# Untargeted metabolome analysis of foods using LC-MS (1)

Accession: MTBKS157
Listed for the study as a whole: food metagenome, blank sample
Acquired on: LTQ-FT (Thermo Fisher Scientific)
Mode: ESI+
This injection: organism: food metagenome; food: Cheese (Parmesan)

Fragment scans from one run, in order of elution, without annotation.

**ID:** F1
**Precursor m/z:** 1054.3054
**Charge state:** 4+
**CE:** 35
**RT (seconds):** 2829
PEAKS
1998.294|198 1995.702|229 1994.912|299 1990.649|450 1989.398|201
1969.287|288 1967.011|203 1959.097|399 1360.458|736 1359.768|440
1347.589|458 1225.556|198 1201.994|288 1109.397|245 963.910|270
907.835|207 907.129|1000 761.693|349

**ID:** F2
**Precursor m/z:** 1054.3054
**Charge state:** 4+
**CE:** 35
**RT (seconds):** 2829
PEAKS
1999.054|480 1996.838|706 1995.863|528 1994.722|1000 1993.203|314
1987.381|317 1986.143|382 1982.249|426 1981.370|895 1979.974|501
1976.948|352 1969.217|449 1961.091|588 1955.244|703 1947.802|317
1940.361|712 1928.327|338 1920.368|906

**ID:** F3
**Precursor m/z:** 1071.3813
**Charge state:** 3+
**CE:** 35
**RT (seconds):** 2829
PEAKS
1992.520|321 1987.608|215 1983.424|208 1980.542|725 1970.558|291
1969.856|233 1963.852|190 1963.005|199 1953.005|1000 1951.153|357
1950.465|276 1944.643|246 1934.525|212 1932.560|506 1889.274|330
1245.443|204 1184.366|247 1117.986|200

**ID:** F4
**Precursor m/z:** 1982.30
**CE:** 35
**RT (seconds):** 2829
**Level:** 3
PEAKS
1980.312|349 1979.099|734 1976.985|130 1974.774|1000 1971.357|366
1967.523|163 1961.458|619 1957.353|480 1955.243|117 1945.643|333
1939.901|297 1938.873|191 1922.114|105 1916.501|113 1904.420|688
1897.979|286 1887.174|362 1886.067|102

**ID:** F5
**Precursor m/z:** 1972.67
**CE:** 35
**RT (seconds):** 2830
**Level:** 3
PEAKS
1970.725|497 1969.822|748 1967.994|467 1962.872|619 1961.643|157
1958.062|314 1949.866|163 1948.859|165 1944.132|162 1931.240|176
1924.025|481 1922.301|1000 1918.343|928 1914.693|369 1911.810|581
1910.152|159 1908.844|340 1897.299|258

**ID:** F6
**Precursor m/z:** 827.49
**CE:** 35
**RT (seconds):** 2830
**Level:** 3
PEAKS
810.545|58 809.439|56 730.585|35 698.655|33 680.308|39
583.472|1000 566.419|152 565.441|82 555.475|42 538.338|27
537.572|30 486.280|92 472.358|95 455.302|180 453.145|153
425.374|111 342.278|41 306.104|56

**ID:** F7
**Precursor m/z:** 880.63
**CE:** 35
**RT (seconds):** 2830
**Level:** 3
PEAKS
863.436|214 862.701|115 852.680|276 835.698|49 781.551|1000
765.610|57 764.363|120 753.570|41 752.406|50 682.508|356
665.729|41 654.511|55 583.470|366 557.695|45 554.405|39
539.401|46 526.664|40 455.427|162

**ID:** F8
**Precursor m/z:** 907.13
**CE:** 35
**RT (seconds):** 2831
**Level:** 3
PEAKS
890.100|347 885.610|559 839.559|273 817.289|207 776.046|140
761.405|391 752.519|540 748.322|156 631.698|292 630.247|316
485.173|303 478.357|665 430.136|126 388.578|155 378.235|1000
377.110|611 352.958|188 282.318|217

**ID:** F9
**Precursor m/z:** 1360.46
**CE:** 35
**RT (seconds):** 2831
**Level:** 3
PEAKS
1255.649|84 1226.901|63 1160.015|112 1155.955|125 1069.490|351
928.530|458 923.764|1000 910.785|76 907.719|58 726.454|141
530.301|149

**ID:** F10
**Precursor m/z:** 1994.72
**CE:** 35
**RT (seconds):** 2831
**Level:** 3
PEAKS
1985.941|120 1981.576|154 1976.667|158 1974.578|133 1973.564|184
1971.098|274 1968.227|160 1964.254|398 1959.923|132 1958.268|132
1954.277|117 1952.640|303 1947.225|254 1946.068|1000 1940.495|303
1935.770|158 1908.983|154 1906.363|116

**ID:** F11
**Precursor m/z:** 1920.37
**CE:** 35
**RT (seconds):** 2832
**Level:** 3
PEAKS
1918.347|713 1916.315|107 1914.549|101 1905.646|107 1901.176|699
1899.102|882 1896.565|211 1891.163|94 1889.610|155 1886.164|411
1878.532|119 1870.476|308 1869.814|119 1858.597|1000 1837.382|255
1835.531|129 1790.922|135 1786.096|217

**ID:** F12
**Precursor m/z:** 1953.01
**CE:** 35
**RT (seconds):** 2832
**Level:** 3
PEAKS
1949.697|128 1947.356|893 1941.917|101 1941.182|685 1936.945|268
1933.917|74 1931.011|87 1928.267|214 1925.839|68 1924.820|1000
1918.189|341 1914.472|62 1909.819|170 1909.060|65 1905.381|103
1903.291|81 1899.507|61 1875.745|188

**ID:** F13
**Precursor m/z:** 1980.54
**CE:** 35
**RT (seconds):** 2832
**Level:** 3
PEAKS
1978.989|898 1968.296|372 1964.264|294 1963.139|347 1962.428|299
1961.410|428 1954.227|273 1952.825|1000 1948.085|211 1947.034|189
1940.112|285 1936.591|260 1934.866|244 1932.851|319 1908.524|233
1904.140|300 1902.868|262 1881.182|314

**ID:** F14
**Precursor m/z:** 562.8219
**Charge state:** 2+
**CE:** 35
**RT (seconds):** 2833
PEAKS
926.563|33 880.567|364 827.580|1000 752.527|55 639.385|83
486.316|47 298.150|166 253.152|48 245.131|105 199.008|46

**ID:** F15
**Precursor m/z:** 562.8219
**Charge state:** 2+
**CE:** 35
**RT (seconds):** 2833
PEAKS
881.634|61 880.551|339 828.615|107 827.516|1000 752.539|53
639.471|71 486.312|48 298.098|180 253.136|63 245.070|61
199.045|68

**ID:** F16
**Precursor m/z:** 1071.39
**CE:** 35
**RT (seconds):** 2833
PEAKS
1058.042|153 1055.674|392 1055.028|360 1052.107|175 1050.306|122
1045.699|191 1043.322|1000 1041.800|561 1035.355|154 1015.349|994
1014.228|123 1006.732|177 993.457|132 984.389|120 977.807|141
973.468|165 960.203|175 781.826|132

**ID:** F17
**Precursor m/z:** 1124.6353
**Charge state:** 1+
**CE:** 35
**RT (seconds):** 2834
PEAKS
1111.345|37 1106.565|51 1001.203|33 977.269|34 926.446|130
880.592|921 863.693|23 827.537|1000 810.544|44 781.538|53
752.509|93 692.399|26 682.380|62 653.207|28 639.771|39
583.413|25

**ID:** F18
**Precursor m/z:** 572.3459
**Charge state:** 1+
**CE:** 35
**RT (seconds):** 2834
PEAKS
554.340|188 473.407|1000 441.276|283 413.359|41 376.338|416
245.021|118 217.123|32 197.000|46

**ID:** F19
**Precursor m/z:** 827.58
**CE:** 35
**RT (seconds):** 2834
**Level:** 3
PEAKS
810.593|65 809.545|40 730.397|25 680.584|36 583.433|1000
566.267|113 565.387|45 555.276|77 538.416|56 514.100|29
486.247|74 472.467|89 455.421|145 453.169|208 425.141|118
408.053|28 342.180|49 306.206|26

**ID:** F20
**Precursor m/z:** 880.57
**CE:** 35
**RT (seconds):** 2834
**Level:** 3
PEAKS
863.726|185 862.465|55 852.676|315 837.018|133 835.679|79
781.518|1000 767.763|63 764.429|88 736.583|106 682.513|532
637.148|71 583.830|66 526.427|53 483.961|135 472.537|63
455.369|172 451.277|47 264.896|61

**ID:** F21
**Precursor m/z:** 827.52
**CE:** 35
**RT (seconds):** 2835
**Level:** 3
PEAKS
810.644|77 809.461|33 698.681|40 680.440|22 583.442|1000
566.377|130 565.555|52 555.364|58 538.255|42 486.335|29
472.467|59 455.316|146 453.165|215 427.318|63 425.161|110
342.343|77 306.026|33

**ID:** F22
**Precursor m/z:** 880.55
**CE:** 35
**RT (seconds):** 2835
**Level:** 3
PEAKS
863.883|105 852.620|240 835.304|84 783.683|35 781.541|1000
764.419|79 753.638|102 752.482|40 682.377|271 665.849|30
654.494|101 600.584|35 583.477|172 573.363|24 557.662|34
522.185|39 455.348|56 453.242|40

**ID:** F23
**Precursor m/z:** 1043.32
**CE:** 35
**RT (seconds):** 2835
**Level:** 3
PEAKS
635.097|272 562.318|1000

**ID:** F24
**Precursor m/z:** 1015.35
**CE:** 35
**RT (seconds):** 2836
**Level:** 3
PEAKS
965.111|126 889.065|1000 851.090|268 744.736|95 344.796|744

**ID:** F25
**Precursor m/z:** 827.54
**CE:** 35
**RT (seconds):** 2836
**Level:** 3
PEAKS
583.374|1000 476.130|50 454.803|607 453.172|677 427.285|632
425.120|74 375.270|928 355.403|82

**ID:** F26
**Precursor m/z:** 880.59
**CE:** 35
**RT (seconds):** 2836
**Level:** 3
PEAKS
863.658|88 852.629|184 781.544|1000 684.423|63 682.277|111
654.625|83 652.036|320 583.510|218 498.535|48 455.381|55
427.590|84

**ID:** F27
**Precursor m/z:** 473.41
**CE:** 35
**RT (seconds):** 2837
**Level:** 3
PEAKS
455.393|135 427.478|119 386.232|39 376.241|1000 360.311|815
358.060|39 342.228|315 279.205|269 263.272|21 245.070|312
233.082|34 217.127|98 195.028|49 167.012|21

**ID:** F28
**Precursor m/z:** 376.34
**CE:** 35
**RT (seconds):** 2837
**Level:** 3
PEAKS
358.161|80 279.302|84 245.110|1000 217.086|194

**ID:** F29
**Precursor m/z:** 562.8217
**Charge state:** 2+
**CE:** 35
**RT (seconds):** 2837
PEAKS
1004.363|28 880.474|49 827.526|1000 777.527|74 776.925|87
752.834|44 639.646|90 528.079|127 422.316|200 358.366|57
342.106|130 314.309|71 298.115|105 253.076|82

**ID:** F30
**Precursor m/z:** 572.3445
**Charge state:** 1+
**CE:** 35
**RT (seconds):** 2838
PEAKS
554.523|183 553.901|24 473.348|1000 441.289|252 413.349|51
376.293|448 245.117|95 217.197|34 197.002|51

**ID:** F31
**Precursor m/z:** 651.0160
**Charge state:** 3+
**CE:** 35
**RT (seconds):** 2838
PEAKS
1945.710|31 1872.433|93 991.708|36 889.262|288 869.341|563
838.510|33 832.687|307 776.106|48 712.058|66 638.686|33
594.467|27 590.942|77 580.636|35 579.879|1000 573.837|36
529.435|40 480.895|31 288.220|34

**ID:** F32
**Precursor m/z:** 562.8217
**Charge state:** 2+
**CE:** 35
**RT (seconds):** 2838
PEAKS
881.520|37 880.574|375 828.573|98 827.480|1000 752.532|44
639.381|73 486.355|26 373.166|22 298.143|210 253.157|58
245.178|79 199.056|76

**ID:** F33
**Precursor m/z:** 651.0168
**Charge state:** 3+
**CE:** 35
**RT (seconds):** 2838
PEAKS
1950.776|87 1894.705|28 1883.483|57 1871.258|93 889.009|199
869.134|628 838.473|57 832.458|288 823.545|30 776.017|67
712.030|77 707.413|28 594.409|30 590.856|37 579.760|1000
573.931|30 480.900|41 288.254|28

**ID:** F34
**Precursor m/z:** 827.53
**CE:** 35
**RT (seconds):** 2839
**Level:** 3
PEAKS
583.088|1000 418.674|293 315.295|929 311.844|339

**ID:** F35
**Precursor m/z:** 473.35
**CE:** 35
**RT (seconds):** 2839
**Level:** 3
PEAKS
455.332|138 427.373|72 386.317|46 376.328|1000 360.324|799
342.228|283 279.237|289 245.122|332 217.086|80 195.068|49

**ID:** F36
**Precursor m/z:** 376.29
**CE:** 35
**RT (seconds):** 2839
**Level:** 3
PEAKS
358.199|95 279.215|120 245.032|1000 217.190|228

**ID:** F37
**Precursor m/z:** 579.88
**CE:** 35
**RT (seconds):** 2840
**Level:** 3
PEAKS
540.577|646 531.519|238 530.510|184 529.472|1000 526.525|579
512.441|149 483.970|757 474.908|173 470.031|647 402.346|190
401.452|161 393.333|100 386.245|117 384.355|141 377.797|111
373.879|123 359.938|189 288.294|400

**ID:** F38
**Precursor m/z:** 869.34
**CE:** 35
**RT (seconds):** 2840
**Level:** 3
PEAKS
861.191|444 860.279|882 854.045|162 851.688|504 845.715|212
845.041|445 836.832|83 821.072|132 810.610|80 769.712|84
712.642|1000 711.522|220 703.022|94 669.767|87 669.090|158
660.132|188 605.533|83 529.458|425

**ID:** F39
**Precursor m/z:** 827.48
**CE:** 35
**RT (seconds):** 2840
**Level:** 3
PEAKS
810.490|47 791.776|23 730.526|39 583.482|1000 566.376|79
565.413|70 555.469|21 550.617|29 538.481|34 472.473|81
455.301|125 453.166|251 435.572|22 427.366|85 425.277|92
355.165|47 342.182|57 278.306|31

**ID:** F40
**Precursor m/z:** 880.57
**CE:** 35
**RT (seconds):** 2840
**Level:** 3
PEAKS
863.518|240 862.752|28 852.397|34 835.819|69 783.285|26
781.605|1000 767.766|23 682.364|131 666.745|36 654.823|54
583.191|90 554.561|42 455.480|114 453.054|31 342.393|54

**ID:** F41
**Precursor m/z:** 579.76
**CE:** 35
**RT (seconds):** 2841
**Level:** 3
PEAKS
540.503|668 531.229|168 529.464|684 526.499|679 483.940|1000
474.937|156 469.975|868 433.558|70 402.218|69 401.341|269
386.287|222 377.861|76 373.748|469 364.835|137 303.408|136
296.394|102 288.239|174 276.967|99

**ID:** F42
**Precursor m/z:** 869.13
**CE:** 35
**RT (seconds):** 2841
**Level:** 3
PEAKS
860.466|516 852.116|296 851.488|219 845.699|71 825.440|125
820.633|153 768.152|89 725.603|59 718.497|76 712.592|1000
704.138|94 669.529|195 657.919|94 581.890|63 562.224|168
529.533|89 483.789|151 453.267|175

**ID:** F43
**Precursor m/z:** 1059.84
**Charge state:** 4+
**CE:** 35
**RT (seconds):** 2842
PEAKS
1998.935|294 1998.026|292 1990.463|367 1988.531|198 1985.522|312
1984.899|536 1981.416|1000 1974.870|406 1972.953|760 1969.543|190
1968.720|349 1962.148|238 1959.218|398 1930.204|208 1428.906|168
1403.933|477 936.397|240 715.099|331

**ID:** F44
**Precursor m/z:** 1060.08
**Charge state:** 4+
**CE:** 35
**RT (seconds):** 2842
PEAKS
1997.845|1000 1996.827|234 1995.435|240 1989.209|247 1988.382|369
1983.986|444 1980.317|185 1977.594|268 1974.802|396 1967.375|153
1925.833|458 1876.987|743 1428.813|370 1404.390|275 1403.766|212
936.342|333 903.359|234 715.077|186

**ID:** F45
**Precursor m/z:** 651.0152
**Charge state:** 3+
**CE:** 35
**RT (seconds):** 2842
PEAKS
1928.535|45 991.727|32 889.247|320 880.195|24 869.277|545
860.516|23 832.713|356 776.073|30 771.623|31 711.902|40
591.037|80 580.846|24 579.904|1000 574.084|46 529.575|29
480.839|38 288.235|40

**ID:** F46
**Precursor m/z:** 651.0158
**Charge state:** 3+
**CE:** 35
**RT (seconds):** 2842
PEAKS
1951.180|41 1940.207|28 1933.949|28 1871.937|33 991.722|35
889.105|306 879.988|25 869.104|515 833.162|26 832.410|343
823.734|27 711.960|57 638.455|37 590.840|57 579.815|1000
573.765|51 529.608|40 288.337|61

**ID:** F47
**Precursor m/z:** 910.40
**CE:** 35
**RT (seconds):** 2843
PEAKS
895.797|411 894.087|1000 890.212|166 889.493|392 868.365|360
866.764|378 841.629|230 832.459|156 806.276|311 804.651|394
780.242|243 772.872|151 757.742|280 749.417|663 668.595|134
592.432|244 539.536|468 379.957|201

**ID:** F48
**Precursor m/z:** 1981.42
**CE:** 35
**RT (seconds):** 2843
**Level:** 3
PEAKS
1979.341|234 1977.231|194 1974.552|137 1973.673|457 1973.049|252
1967.628|220 1956.435|141 1954.383|923 1951.703|143 1944.476|1000
1942.783|189 1934.365|180 1932.767|187 1931.778|355 1928.449|153
1917.019|614 1911.168|721 1881.515|207

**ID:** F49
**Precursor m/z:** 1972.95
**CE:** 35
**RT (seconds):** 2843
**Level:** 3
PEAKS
1970.056|142 1968.581|262 1964.733|407 1960.890|160 1956.921|195
1943.575|228 1942.730|146 1937.848|276 1935.793|1000 1934.804|148
1929.089|154 1921.496|789 1915.305|135 1899.515|125 1872.953|147
1856.930|418 1837.395|274 1794.969|125

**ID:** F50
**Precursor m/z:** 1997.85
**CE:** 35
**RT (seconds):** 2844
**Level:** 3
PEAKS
1991.270|225 1989.841|928 1987.821|455 1986.005|290 1984.822|208
1978.229|194 1974.856|232 1971.412|879 1969.060|242 1967.585|192
1962.525|199 1960.334|208 1918.648|241 1912.622|134 1888.562|180
1885.474|215 1883.332|264 1869.470|1000

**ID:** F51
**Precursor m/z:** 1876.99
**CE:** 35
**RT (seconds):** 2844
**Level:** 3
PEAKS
1873.717|132 1871.429|94 1862.604|610 1860.513|287 1859.242|104
1858.549|840 1854.628|316 1852.781|307 1849.987|108 1847.522|130
1841.513|1000 1836.138|139 1827.717|282 1823.021|100 1805.685|94
1800.903|143 1714.847|118 1496.252|212

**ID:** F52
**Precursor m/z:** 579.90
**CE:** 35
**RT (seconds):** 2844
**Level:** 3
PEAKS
568.413|112 548.483|138 540.977|129 540.338|720 531.930|130
530.548|180 529.434|1000 526.447|580 517.787|112 483.801|378
469.963|933 466.022|146 401.497|266 388.368|99 377.708|125
359.812|187 288.327|161 249.472|143

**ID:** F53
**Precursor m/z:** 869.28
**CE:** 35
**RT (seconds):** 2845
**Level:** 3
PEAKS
861.211|343 860.381|1000 851.151|89 845.071|382 812.032|86
768.450|75 747.211|150 716.570|123 712.656|472 711.414|153
658.694|100 616.416|84 607.064|70 601.509|135 529.473|252
511.867|78 467.955|73 401.349|78

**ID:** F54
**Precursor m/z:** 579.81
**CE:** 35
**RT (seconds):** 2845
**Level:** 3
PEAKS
540.299|290 529.323|1000 474.905|605 401.361|219 386.457|791
371.552|964

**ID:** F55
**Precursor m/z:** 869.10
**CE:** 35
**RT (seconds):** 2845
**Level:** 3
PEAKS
860.152|1000 854.165|231 851.677|598 838.862|109 825.630|215
732.766|73 634.209|500 615.617|88 529.272|138

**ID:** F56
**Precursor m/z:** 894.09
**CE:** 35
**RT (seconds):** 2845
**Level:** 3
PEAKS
254.634|1000

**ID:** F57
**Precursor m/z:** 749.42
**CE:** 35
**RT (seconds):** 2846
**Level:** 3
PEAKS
577.021|1000 503.867|196 383.984|188

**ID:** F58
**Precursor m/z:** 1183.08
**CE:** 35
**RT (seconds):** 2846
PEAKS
1167.343|49 1165.732|463 1147.828|158 1120.711|1000 1112.951|165
1082.534|62 1081.033|374 996.827|273 992.641|83 868.392|49
770.560|104 615.842|229 560.173|243 395.466|168

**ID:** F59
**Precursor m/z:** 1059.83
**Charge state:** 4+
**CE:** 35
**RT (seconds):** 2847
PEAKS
1992.381|229 1991.341|273 1986.350|585 1984.095|238 1982.958|862
1978.817|346 1975.404|191 1969.385|271 1966.637|388 1958.343|226
1928.079|362 1428.820|547 1403.963|1000 1354.371|158 936.328|518
903.337|288 888.166|368 715.042|551

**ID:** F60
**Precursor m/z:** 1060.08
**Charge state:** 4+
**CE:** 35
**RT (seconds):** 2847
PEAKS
1999.718|1000 1998.633|488 1986.764|155 1983.471|189 1976.837|204
1970.673|157 1962.607|189 1960.643|132 1953.510|428 1950.802|210
1885.934|597 1881.361|262 1877.434|264 1870.656|120 1428.552|150
1404.098|193 936.436|175 715.284|241

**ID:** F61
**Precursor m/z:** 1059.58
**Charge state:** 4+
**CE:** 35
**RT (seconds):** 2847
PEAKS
1999.768|936 1998.156|220 1997.404|172 1995.352|271 1990.575|350
1988.746|1000 1987.477|248 1985.565|196 1982.205|269 1979.743|381
1973.524|424 1963.728|124 1957.952|494 1951.930|436 1950.823|129
1938.691|203 1937.928|120 1935.196|861

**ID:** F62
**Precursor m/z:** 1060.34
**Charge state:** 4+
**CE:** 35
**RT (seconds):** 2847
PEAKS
1997.866|56 1996.158|23 1989.974|1000 1986.951|60 1979.832|99
1968.070|22 1963.690|29 1962.977|36 1957.014|24 1945.830|22

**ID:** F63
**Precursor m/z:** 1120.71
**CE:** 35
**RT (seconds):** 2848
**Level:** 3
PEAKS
505.180|1000 428.493|992

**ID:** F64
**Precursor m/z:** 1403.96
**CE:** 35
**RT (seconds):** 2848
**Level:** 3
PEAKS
1386.315|278 1200.151|1000 1177.756|330 1119.787|375 1113.910|449
933.352|570 772.654|703 487.525|247

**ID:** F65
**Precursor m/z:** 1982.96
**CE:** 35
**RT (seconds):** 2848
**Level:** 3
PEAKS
1980.489|235 1979.845|267 1974.036|347 1971.522|200 1969.860|500
1966.865|143 1965.038|414 1962.601|1000 1960.909|611 1951.520|594
1950.309|216 1941.847|249 1939.577|212 1930.144|387 1923.914|804
1909.773|299 1899.404|213 1860.346|463

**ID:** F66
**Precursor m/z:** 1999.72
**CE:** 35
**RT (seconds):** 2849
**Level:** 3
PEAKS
1995.733|440 1991.085|1000 1989.828|818 1987.422|99 1981.438|397
1979.250|83 1975.556|170 1974.475|136 1972.310|143 1969.087|110
1957.595|487 1950.725|130 1946.846|90 1943.702|697 1933.432|135
1928.710|166 1918.364|246 1909.828|293

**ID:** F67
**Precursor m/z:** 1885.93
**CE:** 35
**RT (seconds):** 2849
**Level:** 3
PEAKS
1884.241|107 1881.378|280 1878.240|175 1871.969|134 1868.037|168
1865.918|236 1864.770|132 1858.447|611 1855.417|349 1850.722|152
1824.459|146 1823.080|79 1818.721|197 1815.251|1000 1807.168|335
1804.698|134 1766.682|106 1705.216|107

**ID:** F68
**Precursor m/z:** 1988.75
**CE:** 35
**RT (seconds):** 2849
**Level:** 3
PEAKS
1986.728|473 1985.790|478 1983.407|140 1982.413|247 1979.380|156
1978.279|144 1976.359|267 1971.464|510 1957.575|108 1956.940|219
1944.310|342 1936.221|159 1931.788|1000 1916.737|252 1913.791|110
1910.436|224 1866.602|92 1811.846|132

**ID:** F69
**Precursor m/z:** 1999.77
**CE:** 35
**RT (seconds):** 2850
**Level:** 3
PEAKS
1997.430|429 1994.887|212 1993.469|447 1985.906|312 1981.783|186
1981.092|375 1979.680|591 1977.331|1000 1967.892|395 1956.176|418
1951.503|241 1947.701|578 1944.098|285 1936.876|266 1936.180|340
1931.738|235 1916.675|505 1905.846|602

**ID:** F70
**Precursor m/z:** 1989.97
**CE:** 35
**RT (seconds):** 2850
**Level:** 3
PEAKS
1982.007|169 1980.292|764 1977.053|126 1974.988|342 1969.857|299
1965.587|167 1963.788|229 1954.446|1000 1952.837|258 1948.976|155
1943.909|538 1942.952|699 1938.675|340 1928.142|426 1915.849|163
1908.351|344 1875.573|257 1845.721|140

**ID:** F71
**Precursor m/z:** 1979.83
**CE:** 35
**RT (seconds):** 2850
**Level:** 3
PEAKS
1977.169|324 1972.311|257 1967.826|201 1966.235|688 1958.979|518
1958.304|231 1952.510|523 1932.034|1000 1926.342|485 1924.966|911
1923.062|750 1920.571|249 1917.820|316 1912.984|228 1877.870|432
1874.826|578 1860.674|283 1809.817|215

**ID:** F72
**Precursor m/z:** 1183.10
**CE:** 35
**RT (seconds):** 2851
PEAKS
1166.773|785 1165.724|167 1158.840|650 1157.558|379 1152.996|203
1148.886|610 1134.593|1000 1133.630|121 1102.263|543 1080.647|587
1070.828|884 1029.730|116 1028.406|237 933.643|105 898.674|137
895.589|235 635.968|238 505.316|134

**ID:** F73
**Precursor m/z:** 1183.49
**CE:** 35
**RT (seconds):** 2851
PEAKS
1165.358|439 1159.946|261 1156.156|175 1151.700|446 1150.671|478
1149.906|1000 1146.141|198 1144.142|218 1142.748|183 1139.087|318
1106.286|167 1095.064|198 1081.147|291 1079.756|326 1077.658|193
1042.358|192 743.932|169 636.251|496

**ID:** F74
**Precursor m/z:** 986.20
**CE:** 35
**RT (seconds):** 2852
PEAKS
972.434|176 969.972|470 968.325|78 961.072|99 959.416|1000
901.131|51 887.061|51 857.843|147 848.236|179 800.986|168
790.025|120 754.221|337 725.595|74 712.457|111 688.529|264
682.627|147 585.642|96 364.706|156
